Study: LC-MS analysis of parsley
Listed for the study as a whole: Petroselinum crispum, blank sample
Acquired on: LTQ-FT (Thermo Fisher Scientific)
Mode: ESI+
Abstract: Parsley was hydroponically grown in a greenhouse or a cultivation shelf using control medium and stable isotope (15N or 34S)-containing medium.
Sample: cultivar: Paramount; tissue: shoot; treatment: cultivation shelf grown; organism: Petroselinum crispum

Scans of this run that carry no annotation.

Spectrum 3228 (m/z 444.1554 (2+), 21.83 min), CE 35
236.085  47
339.996  1000
398.050  44
471.254  43

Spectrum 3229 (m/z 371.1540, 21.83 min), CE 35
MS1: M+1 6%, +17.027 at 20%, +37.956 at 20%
162.822  117
209.217  228
228.002  103
266.846  135
309.079  110
325.041  1000
343.747  120
352.176  107
353.153  677
355.021  448

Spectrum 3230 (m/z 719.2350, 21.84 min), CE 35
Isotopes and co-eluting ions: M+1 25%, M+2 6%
397.007  166
514.878  82
551.232  360
552.231  115
553.975  1000
596.369  68
674.114  54
690.814  166
702.302  191

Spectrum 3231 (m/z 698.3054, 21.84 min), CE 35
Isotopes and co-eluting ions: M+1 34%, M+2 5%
220.951  195
435.009  445
519.629  126
522.859  300
537.321  272
538.224  126
564.552  238
567.195  782
573.583  1000
653.171  142

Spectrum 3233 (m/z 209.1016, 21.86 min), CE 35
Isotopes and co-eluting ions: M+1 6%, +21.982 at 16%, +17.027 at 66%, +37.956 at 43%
144.874  96
162.939  1000
167.915  51
191.128  90
193.055  51

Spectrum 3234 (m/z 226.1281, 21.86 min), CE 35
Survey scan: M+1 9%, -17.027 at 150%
162.940  110
208.769  1000

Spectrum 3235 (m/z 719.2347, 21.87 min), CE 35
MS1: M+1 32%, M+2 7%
525.924  151
531.945  136
588.105  126
588.939  198
622.197  487
653.080  1000
673.953  110

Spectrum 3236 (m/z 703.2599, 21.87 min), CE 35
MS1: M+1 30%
363.189  1000
492.090  436
511.293  435
513.867  214
536.120  500
536.985  380
591.600  190
611.488  214
641.451  283
657.237  875

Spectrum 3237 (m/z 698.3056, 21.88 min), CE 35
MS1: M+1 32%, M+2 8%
311.327  1000
395.337  393
407.168  551
519.246  483
528.578  479
567.378  303
579.264  464
583.139  448
594.579  215
624.102  814

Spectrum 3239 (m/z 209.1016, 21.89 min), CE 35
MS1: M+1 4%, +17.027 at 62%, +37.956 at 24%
144.969  100
162.934  1000
168.023  66
191.053  96
193.068  57

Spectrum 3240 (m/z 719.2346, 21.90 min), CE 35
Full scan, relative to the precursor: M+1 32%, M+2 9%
365.205  387
379.237  820
507.145  152
511.820  351
528.286  236
530.311  590
585.187  244
624.141  1000

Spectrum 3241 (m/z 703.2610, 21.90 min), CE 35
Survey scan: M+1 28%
259.718  262
363.020  1000
456.264  450
495.085  319
512.873  494
532.254  606
533.131  438
545.064  239
598.319  506
656.954  746

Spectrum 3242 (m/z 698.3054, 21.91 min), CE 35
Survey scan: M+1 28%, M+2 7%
415.377  209
509.213  176
537.030  524
551.288  336
565.327  952
567.129  296
610.965  390
615.742  1000
662.881  270
681.067  318

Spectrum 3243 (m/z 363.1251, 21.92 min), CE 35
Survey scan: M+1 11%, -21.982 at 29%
229.107  212
231.121  1000
258.011  247
259.279  256
273.124  637
275.122  500
317.150  222
333.222  333
344.217  275
345.145  776

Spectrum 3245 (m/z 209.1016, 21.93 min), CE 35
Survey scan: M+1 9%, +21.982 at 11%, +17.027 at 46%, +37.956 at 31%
144.955  83
162.865  1000
168.029  69
181.101  40
191.067  113

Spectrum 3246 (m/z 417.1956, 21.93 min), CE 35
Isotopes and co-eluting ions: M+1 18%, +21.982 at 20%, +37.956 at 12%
169.123  154
208.970  85
255.168  56
269.067  71
285.286  55
315.317  97
371.233  174
375.111  53
398.450  112
399.125  1000

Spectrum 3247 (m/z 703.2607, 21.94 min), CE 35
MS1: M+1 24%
363.248  1000
495.121  422
510.789  410
536.140  654
536.934  645
568.093  428
569.052  641
626.597  667
653.270  484
686.368  308

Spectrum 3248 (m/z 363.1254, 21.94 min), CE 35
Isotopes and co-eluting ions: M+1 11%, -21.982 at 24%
231.185  1000
247.125  127
258.311  404
273.223  372
275.038  515
315.047  227
317.173  414
327.238  142
332.801  212
345.179  636

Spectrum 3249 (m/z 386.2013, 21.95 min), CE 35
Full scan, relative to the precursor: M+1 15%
224.057  286
258.857  227
282.250  1000
294.769  477
340.406  348
342.299  177
365.749  190
368.007  813
369.127  276
377.334  134

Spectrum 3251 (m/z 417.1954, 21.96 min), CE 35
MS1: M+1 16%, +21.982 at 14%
169.048  728
285.171  270
313.200  224
324.200  209
332.326  236
355.019  203
369.018  423
371.150  642
373.386  326
398.921  1000

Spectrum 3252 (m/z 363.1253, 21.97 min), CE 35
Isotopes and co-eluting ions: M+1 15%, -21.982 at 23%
231.138  1000
273.010  480
275.155  415
295.278  221
314.926  210
317.058  477
319.118  230
333.154  288
344.266  546
345.121  372

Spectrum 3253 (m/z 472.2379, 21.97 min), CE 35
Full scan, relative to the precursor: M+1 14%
264.106  128
278.202  64
295.047  48
302.092  83
324.192  73
336.185  72
368.057  1000
395.124  150
425.373  203
426.156  513

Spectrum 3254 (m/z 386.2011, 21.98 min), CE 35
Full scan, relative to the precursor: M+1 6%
179.103  473
259.152  701
281.079  451
281.969  493
294.963  504
340.412  276
353.314  328
365.973  249
368.034  1000
369.197  479

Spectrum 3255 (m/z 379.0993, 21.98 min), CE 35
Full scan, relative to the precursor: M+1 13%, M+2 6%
162.097  533
179.042  1000
245.084  276
247.148  348
248.236  254
305.094  445
333.886  490
336.185  924
361.709  390
370.894  246

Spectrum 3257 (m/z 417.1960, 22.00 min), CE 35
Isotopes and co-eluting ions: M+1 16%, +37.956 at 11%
167.110  170
169.088  215
220.132  129
247.093  143
355.154  242
371.189  316
375.988  141
381.119  141
385.243  167
399.364  1000

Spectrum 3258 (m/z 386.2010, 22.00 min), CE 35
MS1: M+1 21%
224.004  170
247.174  168
258.960  305
282.210  366
295.039  1000
340.061  270
340.781  202
368.022  542
377.122  125
377.833  140

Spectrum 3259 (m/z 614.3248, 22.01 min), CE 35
352.098  390
355.356  475
381.299  281
451.696  500
466.443  324
482.316  739
484.999  705
526.559  387
595.180  385
596.257  1000

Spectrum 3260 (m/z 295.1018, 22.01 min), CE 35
114.888  699
145.047  498
190.185  435
205.095  776
214.110  461
228.012  738
248.957  391
258.970  1000
272.183  521
277.126  857

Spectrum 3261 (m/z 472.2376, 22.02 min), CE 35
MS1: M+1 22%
263.978  202
368.057  1000
380.158  62
395.017  254
425.498  196
426.199  527

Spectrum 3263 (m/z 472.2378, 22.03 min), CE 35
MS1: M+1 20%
258.931  63
263.947  162
302.045  62
368.031  1000
369.167  63
380.240  68
395.089  258
405.985  77
425.069  122
426.194  603

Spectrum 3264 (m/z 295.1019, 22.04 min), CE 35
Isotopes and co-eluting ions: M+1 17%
115.010  741
133.049  287
190.020  349
204.966  351
214.081  297
228.102  1000
250.188  319
259.057  568
271.335  785
277.141  581

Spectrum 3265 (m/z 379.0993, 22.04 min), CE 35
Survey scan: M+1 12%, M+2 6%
245.115  121
247.132  117
277.960  127
305.135  245
318.288  133
333.239  116
334.154  113
336.144  1000
362.259  289
370.911  164

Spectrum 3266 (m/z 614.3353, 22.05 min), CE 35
351.195  425
355.156  897
410.836  281
443.391  1000
444.033  315
452.278  456
481.913  654
500.823  569
590.697  368
596.065  527

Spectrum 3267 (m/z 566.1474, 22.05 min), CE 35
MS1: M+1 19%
363.415  607
378.759  488
404.084  489
408.264  516
433.947  905
455.373  538
485.217  854
498.684  697
522.267  768
543.011  1000

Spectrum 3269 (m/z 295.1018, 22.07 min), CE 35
96.947  343
114.965  693
132.874  355
144.990  545
205.160  508
228.245  1000
259.096  803
271.328  729
272.070  329
277.091  565

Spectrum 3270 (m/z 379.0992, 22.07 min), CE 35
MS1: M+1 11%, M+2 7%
179.081  658
245.055  338
246.996  356
277.095  315
305.140  1000
317.240  352
319.333  325
336.184  998
361.187  707
362.105  802

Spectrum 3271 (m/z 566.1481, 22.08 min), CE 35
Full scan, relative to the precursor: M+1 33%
309.165  242
356.933  400
379.203  1000
386.897  289
494.407  728
505.432  272
513.220  457
520.150  527
522.247  520
547.662  252

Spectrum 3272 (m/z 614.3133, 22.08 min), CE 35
244.889  750
351.373  709
356.255  715
454.100  476
481.993  1000
485.265  674
509.525  762
510.385  603
542.015  489
595.906  696

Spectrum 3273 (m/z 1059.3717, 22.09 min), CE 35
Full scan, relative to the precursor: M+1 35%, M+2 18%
1013.055  1000

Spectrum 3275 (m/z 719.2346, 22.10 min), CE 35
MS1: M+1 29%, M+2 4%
301.127  146
436.450  215
517.753  1000
540.305  943
553.276  391
572.383  146
587.361  862
621.248  609
659.359  778
702.238  339

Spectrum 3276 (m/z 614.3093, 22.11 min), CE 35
245.248  152
356.246  216
395.176  232
482.304  565
485.211  1000
509.604  357
526.142  306
562.504  226
567.301  291
596.177  378

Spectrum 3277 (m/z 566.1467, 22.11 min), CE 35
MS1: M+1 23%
379.054  683
380.743  561
394.304  481
395.243  1000
396.912  272
418.146  551
434.033  424
476.196  302
477.681  345
522.417  936

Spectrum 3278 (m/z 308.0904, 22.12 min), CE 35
162.044  273
178.986  1000
206.007  65
232.951  182
243.934  50
261.937  89
290.084  92

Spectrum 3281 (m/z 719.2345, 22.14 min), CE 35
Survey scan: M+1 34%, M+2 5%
438.371  667
439.200  307
543.528  1000
604.308  360

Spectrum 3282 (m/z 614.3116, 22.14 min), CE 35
355.274  460
356.005  460
444.305  479
452.181  386
482.302  414
485.203  1000
494.017  517
516.126  282
552.402  375
569.451  266

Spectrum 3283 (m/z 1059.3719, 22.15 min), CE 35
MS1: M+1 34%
838.803  281
875.111  1000
896.655  130
927.367  123

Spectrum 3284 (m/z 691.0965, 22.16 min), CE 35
216.920  403
345.217  186
510.952  747
519.084  1000
521.217  226
544.142  963
576.347  318
615.335  345
646.300  537
672.801  311

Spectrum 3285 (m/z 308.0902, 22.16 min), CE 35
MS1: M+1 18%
161.931  231
178.966  1000
205.905  62
233.090  159
243.853  57
261.927  90
290.160  89

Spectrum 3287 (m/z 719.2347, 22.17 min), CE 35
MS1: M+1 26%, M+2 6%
217.745  518
375.650  417
378.930  103
395.144  1000
527.231  488
558.918  629
561.174  379
588.253  539
659.237  210

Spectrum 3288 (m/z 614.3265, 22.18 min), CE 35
395.139  292
428.396  356
455.754  308
480.282  358
482.406  390
485.016  1000
494.115  316
538.991  339
546.825  557
596.054  572

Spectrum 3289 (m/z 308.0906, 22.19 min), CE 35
161.949  229
178.985  1000
197.942  44
205.859  76
233.044  150
243.870  52
261.962  77
290.125  73

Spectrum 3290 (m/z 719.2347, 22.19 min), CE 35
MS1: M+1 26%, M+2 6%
321.159  511
350.967  392
373.963  378
380.115  632
380.958  255
395.391  406
513.159  748
529.414  198
589.616  1000
654.358  682

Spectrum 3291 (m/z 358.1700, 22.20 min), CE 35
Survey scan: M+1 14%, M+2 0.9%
256.174  133
271.158  183
288.818  179
294.258  766
295.824  185
297.003  422
314.363  91
316.120  103
324.919  1000
342.847  898

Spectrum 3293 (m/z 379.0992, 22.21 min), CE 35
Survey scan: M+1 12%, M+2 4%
137.088  362
216.904  352
246.942  579
272.143  229
276.962  304
300.984  235
307.117  220
333.155  215
343.247  265
361.140  1000

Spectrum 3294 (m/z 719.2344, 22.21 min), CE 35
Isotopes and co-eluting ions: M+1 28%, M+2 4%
419.010  124
425.060  87
469.052  584
480.680  169
513.352  330
559.095  291
595.674  1000
622.279  276
623.548  141
686.403  688

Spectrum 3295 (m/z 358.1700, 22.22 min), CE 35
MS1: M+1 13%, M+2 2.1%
271.240  255
289.003  177
294.236  605
295.238  221
296.161  582
297.176  313
324.905  1000
337.321  153
342.361  346
342.984  826

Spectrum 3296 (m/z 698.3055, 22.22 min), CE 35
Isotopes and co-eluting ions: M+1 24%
271.160  209
293.136  236
360.171  1000
511.498  165
528.586  230
530.144  997
552.399  310
569.593  191
610.218  207
639.885  153

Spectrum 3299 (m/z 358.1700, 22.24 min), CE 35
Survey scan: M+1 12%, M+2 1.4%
114.903  67
208.783  127
258.012  64
258.876  271
294.846  1000
339.881  79
340.722  432

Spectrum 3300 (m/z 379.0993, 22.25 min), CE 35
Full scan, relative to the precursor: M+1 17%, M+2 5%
137.136  545
231.037  195
247.108  757
276.259  578
317.178  377
333.141  361
334.118  375
334.868  188
360.148  452
361.206  1000

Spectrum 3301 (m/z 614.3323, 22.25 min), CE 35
356.402  373
378.159  193
423.730  233
442.703  444
464.256  210
466.335  187
482.116  492
520.003  317
570.429  169
596.077  1000

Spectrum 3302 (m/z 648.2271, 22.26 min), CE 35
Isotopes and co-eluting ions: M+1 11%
301.342  335
322.176  378
352.176  265
394.190  1000
439.080  313
514.512  735
525.269  649
550.126  614
580.360  800
632.708  360

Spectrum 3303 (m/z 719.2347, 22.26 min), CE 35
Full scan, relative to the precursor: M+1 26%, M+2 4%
237.052  199
297.200  159
363.312  519
380.998  391
550.016  1000
703.608  410

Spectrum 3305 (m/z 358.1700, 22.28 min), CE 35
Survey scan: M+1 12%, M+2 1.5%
114.891  59
208.910  118
258.767  299
294.810  1000
339.699  48
340.707  442

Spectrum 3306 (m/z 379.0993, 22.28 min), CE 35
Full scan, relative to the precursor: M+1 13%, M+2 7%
180.815  156
247.037  684
277.027  271
291.326  165
302.968  237
317.271  188
349.074  192
360.114  269
361.158  1000
362.282  176

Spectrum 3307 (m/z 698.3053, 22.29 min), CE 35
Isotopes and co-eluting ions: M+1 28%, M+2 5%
492.951  162
505.770  481
519.927  128
549.450  229
579.995  1000
582.045  812
607.928  328
654.352  247

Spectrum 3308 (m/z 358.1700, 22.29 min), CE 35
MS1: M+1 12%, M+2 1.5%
260.852  261
271.053  348
294.130  482
296.248  558
296.979  376
313.964  319
324.938  1000
341.341  413
342.257  605
342.982  863

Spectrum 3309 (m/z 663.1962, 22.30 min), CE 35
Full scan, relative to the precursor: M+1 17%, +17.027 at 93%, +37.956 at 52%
298.973  232
352.047  174
353.156  1000
394.930  565
455.193  666
471.308  534
501.036  424
555.251  459
557.847  302
573.767  514

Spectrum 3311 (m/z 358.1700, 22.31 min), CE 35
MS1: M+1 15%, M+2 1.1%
114.966  65
208.880  106
258.049  68
258.802  322
294.325  140
295.042  1000
339.922  56
340.711  461

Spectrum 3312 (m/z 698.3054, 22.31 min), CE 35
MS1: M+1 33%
521.322  509
550.275  839
566.069  484
567.075  479
579.964  463
600.128  664
654.554  711
662.227  858
680.044  1000
681.507  442

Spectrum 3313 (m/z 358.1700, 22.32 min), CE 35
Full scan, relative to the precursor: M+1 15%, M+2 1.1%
150.986  223
196.193  112
208.852  79
209.939  101
259.715  312
294.886  652
295.998  1000
340.361  541
341.029  288
341.796  667

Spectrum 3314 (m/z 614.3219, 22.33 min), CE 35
306.086  306
355.367  426
369.168  294
396.176  298
484.980  1000
509.600  469
568.247  704
572.447  675
596.081  515
604.119  599

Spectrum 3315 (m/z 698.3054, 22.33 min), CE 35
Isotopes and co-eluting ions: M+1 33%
223.259  103
403.205  121
481.670  200
530.161  1000
535.029  139
558.775  222
567.438  165
568.244  190
656.291  264
669.753  121

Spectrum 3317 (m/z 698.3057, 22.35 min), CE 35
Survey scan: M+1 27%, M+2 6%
497.773  959
566.143  1000
680.061  691

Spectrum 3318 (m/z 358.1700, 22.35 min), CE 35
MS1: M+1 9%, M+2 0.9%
151.108  262
258.949  254
259.794  356
294.366  278
295.143  357
295.949  1000
312.777  171
340.047  179
340.667  663
341.699  709

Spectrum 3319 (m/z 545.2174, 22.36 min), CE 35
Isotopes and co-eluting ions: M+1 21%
262.933  92
277.028  93
336.853  171
365.204  96
375.230  208
397.003  1000
411.238  100
413.212  101
527.133  112
528.646  90

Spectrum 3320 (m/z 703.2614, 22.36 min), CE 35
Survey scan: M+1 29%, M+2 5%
347.085  347
362.096  372
363.230  1000
364.229  325
364.896  294
374.923  375
513.246  248
525.940  306
657.861  246
686.036  347

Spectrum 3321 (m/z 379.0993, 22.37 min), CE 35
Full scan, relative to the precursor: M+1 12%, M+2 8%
232.910  483
251.153  321
263.022  325
280.924  361
317.081  253
319.212  169
334.079  164
335.169  434
337.164  173
362.958  1000

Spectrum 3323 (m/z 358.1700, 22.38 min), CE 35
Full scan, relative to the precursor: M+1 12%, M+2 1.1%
150.991  279
196.115  135
258.324  128
259.163  311
259.976  178
294.143  150
294.906  867
296.014  1000
341.112  163
341.744  642

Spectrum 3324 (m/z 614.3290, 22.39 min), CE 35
363.387  172
444.101  217
446.188  221
485.199  644
508.381  253
510.447  681
514.889  230
565.956  244
568.277  1000
596.185  719

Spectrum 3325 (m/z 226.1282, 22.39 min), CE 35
162.935  134
208.226  251
208.901  1000

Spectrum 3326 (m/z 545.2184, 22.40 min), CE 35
277.043  243
306.891  179
365.144  208
375.130  193
383.095  276
395.065  167
396.152  253
397.045  1000
411.183  229
509.029  156

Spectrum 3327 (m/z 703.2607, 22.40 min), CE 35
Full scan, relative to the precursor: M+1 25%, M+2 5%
363.446  351
364.386  1000
496.307  313
542.126  277
557.990  722
569.818  487
631.999  267
641.871  993
658.164  852
659.542  272

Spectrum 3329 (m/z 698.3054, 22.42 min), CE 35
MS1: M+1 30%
245.105  850
288.742  909
394.721  621
481.297  772
500.613  399
513.459  955
537.124  1000
565.539  966
609.340  512

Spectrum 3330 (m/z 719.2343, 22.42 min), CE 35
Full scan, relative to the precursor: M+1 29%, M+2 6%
378.001  267
378.853  529
528.170  318
542.483  265
569.338  700
571.306  1000
605.390  290
684.359  773

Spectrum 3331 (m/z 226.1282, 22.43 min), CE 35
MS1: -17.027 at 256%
162.960  108
179.990  40
208.227  354
209.003  1000

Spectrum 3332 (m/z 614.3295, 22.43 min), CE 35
355.370  515
356.358  680
405.048  330
450.151  237
482.350  1000
541.947  273
547.827  510
550.039  327
570.073  285
595.872  617

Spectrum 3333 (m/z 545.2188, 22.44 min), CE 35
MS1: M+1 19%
276.863  118
307.132  84
323.018  83
336.963  261
375.158  157
383.150  161
395.337  65
397.061  1000
411.098  136
526.999  134

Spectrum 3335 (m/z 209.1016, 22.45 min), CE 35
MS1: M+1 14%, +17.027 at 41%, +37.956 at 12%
144.980  104
162.908  1000
191.075  150
192.987  58

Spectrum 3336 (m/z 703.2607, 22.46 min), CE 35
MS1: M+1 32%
291.847  204
337.332  208
338.860  133
362.190  466
363.255  1000
517.113  208
523.075  258
537.051  317
599.341  190
656.737  170

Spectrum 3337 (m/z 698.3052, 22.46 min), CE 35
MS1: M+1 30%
317.006  133
455.078  324
461.058  127
506.937  99
565.220  191
567.466  414
594.822  59
645.043  150
681.389  1000

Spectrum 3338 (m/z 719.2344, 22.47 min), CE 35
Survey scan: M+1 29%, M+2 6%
355.153  279
367.002  282
420.323  522
542.334  1000
551.389  418
585.966  280
593.520  257
672.000  933
689.663  347
701.694  823

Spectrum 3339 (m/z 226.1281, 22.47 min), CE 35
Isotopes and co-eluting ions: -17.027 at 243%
162.802  134
180.081  45
208.112  151
208.829  1000

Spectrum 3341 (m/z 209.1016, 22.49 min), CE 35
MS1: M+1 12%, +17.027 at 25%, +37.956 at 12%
144.986  92
162.900  1000
167.967  56
191.141  134
193.087  44

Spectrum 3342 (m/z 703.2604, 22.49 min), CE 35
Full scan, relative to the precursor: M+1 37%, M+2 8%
327.136  524
359.356  465
363.276  587
395.096  340
396.812  476
464.474  482
533.168  523
537.138  1000
656.940  511
685.031  449

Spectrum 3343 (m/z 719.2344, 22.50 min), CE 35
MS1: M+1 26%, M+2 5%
380.100  1000
555.696  646
713.575  281

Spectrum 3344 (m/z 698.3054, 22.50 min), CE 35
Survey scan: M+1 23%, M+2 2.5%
359.987  310
488.327  192
564.875  217
588.487  1000
618.361  693
639.600  372

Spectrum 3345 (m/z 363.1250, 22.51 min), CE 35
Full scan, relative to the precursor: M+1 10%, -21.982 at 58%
229.042  546
231.199  1000
257.947  241
273.163  535
275.305  528
281.122  317
317.157  364
319.200  218
344.152  754
345.061  634

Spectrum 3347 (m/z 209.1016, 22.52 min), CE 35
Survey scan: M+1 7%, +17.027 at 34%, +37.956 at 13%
144.934  62
163.012  1000
190.994  194
192.996  47

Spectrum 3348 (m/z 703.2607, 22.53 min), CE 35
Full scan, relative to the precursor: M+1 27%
266.820  108
337.012  301
362.943  1000
372.292  140
532.765  385
568.800  590
584.700  317
643.482  149
680.933  220
684.837  740

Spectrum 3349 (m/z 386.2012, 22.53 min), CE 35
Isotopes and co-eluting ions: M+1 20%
162.978  170
258.314  234
258.997  212
292.180  188
295.036  1000
324.260  185
342.243  245
344.943  335
365.912  493
367.973  282

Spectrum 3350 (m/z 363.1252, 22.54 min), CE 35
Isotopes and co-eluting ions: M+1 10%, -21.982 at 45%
228.961  276
231.162  1000
273.214  629
275.185  551
296.003  182
315.075  195
317.144  304
333.119  297
344.225  390
345.101  355

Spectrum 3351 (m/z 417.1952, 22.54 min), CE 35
152.884  79
161.951  97
187.137  140
233.248  239
355.142  396
374.439  122
376.211  110
388.744  102
399.176  1000
408.766  96

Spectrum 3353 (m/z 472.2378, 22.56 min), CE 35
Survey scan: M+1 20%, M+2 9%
258.901  91
264.051  481
295.189  92
302.123  55
323.152  87
368.073  1000
395.147  244
425.298  107
426.131  249
454.233  65

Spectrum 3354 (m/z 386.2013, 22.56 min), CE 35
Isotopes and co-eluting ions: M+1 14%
258.928  494
273.115  392
294.984  911
324.911  568
342.279  1000
354.053  498
358.652  395
366.125  390
367.982  962
377.942  422

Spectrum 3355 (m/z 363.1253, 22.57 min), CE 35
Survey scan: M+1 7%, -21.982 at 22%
229.057  421
231.027  1000
258.047  236
273.061  288
275.069  189
295.362  226
315.174  271
317.088  324
333.214  259
345.171  764

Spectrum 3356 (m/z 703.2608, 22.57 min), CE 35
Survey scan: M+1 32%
347.181  265
361.982  1000
363.393  380
364.445  136
378.359  685
433.089  737
539.073  626
569.263  556
588.576  173
628.307  499

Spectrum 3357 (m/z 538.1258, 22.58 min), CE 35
231.105  73
306.124  115
317.112  52
334.034  1000
368.137  58
395.162  75
409.088  761
520.297  138

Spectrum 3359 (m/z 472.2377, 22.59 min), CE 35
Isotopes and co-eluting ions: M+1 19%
259.044  54
264.101  395
277.210  51
295.214  85
344.808  78
368.014  1000
395.249  177
406.053  69
426.148  204
454.367  59

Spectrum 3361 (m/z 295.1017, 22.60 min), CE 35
96.988  361
114.930  777
132.944  410
145.004  397
228.050  473
240.979  434
250.200  521
258.918  825
271.256  720
277.046  1000

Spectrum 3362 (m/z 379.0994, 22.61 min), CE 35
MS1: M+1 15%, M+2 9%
215.917  58
231.967  364
233.081  232
233.966  154
247.040  220
251.055  1000
334.010  564
335.891  225
361.075  142
362.089  190

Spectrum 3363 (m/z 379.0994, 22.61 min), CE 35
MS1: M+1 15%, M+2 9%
232.993  540
244.881  276
251.069  583
252.094  94
263.040  939
280.961  514
335.117  250
345.173  109
362.367  141
363.068  1000

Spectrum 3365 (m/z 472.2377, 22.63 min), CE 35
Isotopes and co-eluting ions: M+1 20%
173.995  107
264.128  497
294.853  181
302.052  98
368.135  1000
368.845  73
395.172  355
405.965  73
425.170  306
426.208  333

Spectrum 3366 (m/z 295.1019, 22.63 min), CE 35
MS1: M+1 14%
97.017  450
114.980  889
144.970  548
204.963  286
228.145  909
240.994  511
248.969  202
258.935  1000
271.329  477
277.029  968

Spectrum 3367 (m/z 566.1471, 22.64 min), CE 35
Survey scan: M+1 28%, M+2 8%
226.027  391
373.275  381
379.336  605
395.075  772
437.179  481
452.423  402
473.380  313
477.085  312
522.181  1000
548.190  509

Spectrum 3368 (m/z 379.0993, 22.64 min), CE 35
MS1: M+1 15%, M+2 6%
232.084  501
233.064  184
233.994  88
247.019  113
251.109  1000
277.972  105
334.075  521
336.092  260
361.184  72
362.186  255

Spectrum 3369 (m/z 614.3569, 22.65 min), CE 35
335.282  574
355.195  460
356.257  354
395.106  442
482.146  1000
485.189  691
514.236  317
530.759  615
554.479  303
596.197  282

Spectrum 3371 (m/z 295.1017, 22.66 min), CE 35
96.959  375
114.938  981
132.932  409
145.014  465
205.028  373
228.268  671
240.975  390
259.072  1000
271.339  417
277.201  785

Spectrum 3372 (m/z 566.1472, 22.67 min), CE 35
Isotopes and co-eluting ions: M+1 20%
222.849  161
223.965  132
379.250  286
431.015  149
460.060  156
461.486  170
462.478  632
522.317  1000
530.125  140
542.957  140
